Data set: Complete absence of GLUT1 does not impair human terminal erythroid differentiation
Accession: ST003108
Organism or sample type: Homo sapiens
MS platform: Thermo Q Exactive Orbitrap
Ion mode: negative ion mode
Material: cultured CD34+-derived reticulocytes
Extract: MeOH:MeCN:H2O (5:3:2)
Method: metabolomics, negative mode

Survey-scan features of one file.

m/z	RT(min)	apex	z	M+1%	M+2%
388.8687	0.81	3.9e3	-	-	-
310.8535	0.81	3.7e3	-	-	-
676.7343	0.81	3.5e3	-	-	-
432.8103	0.81	3.4e3	-	-	-
576.7980	0.81	3.4e3	-	-	-
408.8754	0.81	3.2e3	-	-	-
411.0221	0.81	3.1e3	-	-	-
500.7975	0.81	2.6e3	-	-	-
235.9269	0.81	2.2e3	-	-	-
458.8125	0.82	4.9e3	-	-	-
350.8328	0.82	3.7e3	-	-	-
404.8435	0.82	3.5e3	-	-	-
456.7972	0.82	3.5e3	-	-	-
364.8225	0.82	3.2e3	-	-	-
362.8655	0.82	2.6e3	-	-	-
214.8656	0.82	2.6e3	-	-	-
332.9009	0.82	1.2e4	-	-	-
240.8687	0.82	7.9e3	-	-	-
258.9422	0.82	7.9e3	-	-	-
292.8820	0.82	7.7e3	-	-	-
286.8741	0.82	5.3e3	-	-	-
372.8936	0.82	4.5e3	-	-	-
154.9271	0.82	3.1e3	-	-	-
268.8699	0.82	3.1e3	-	-	-
492.8366	0.82	3.0e3	-	-	-
234.9234	0.83	5.3e4	-	-	-
218.9493	0.83	3.8e4	-	-	-
250.8975	0.83	3.5e4	-	-	-
290.8902	0.83	1.5e4	-	-	-
274.9163	0.83	1.4e4	-	-	-
168.9509	0.83	1.3e4	-	-	-
232.9651	0.83	9.7e3	-	-	-
208.9204	0.83	9.1e3	-	-	-
264.9133	0.83	7.9e3	-	-	-
348.8747	0.83	6.0e3	-	-	-
145.9484	0.83	4.6e3	-	-	-
508.8101	0.83	3.6e3	-	-	-
346.8330	0.83	3.6e3	-	-	-
99.0072	0.83	3.1e3	-	-	-
390.8256	0.83	2.9e3	-	-	-
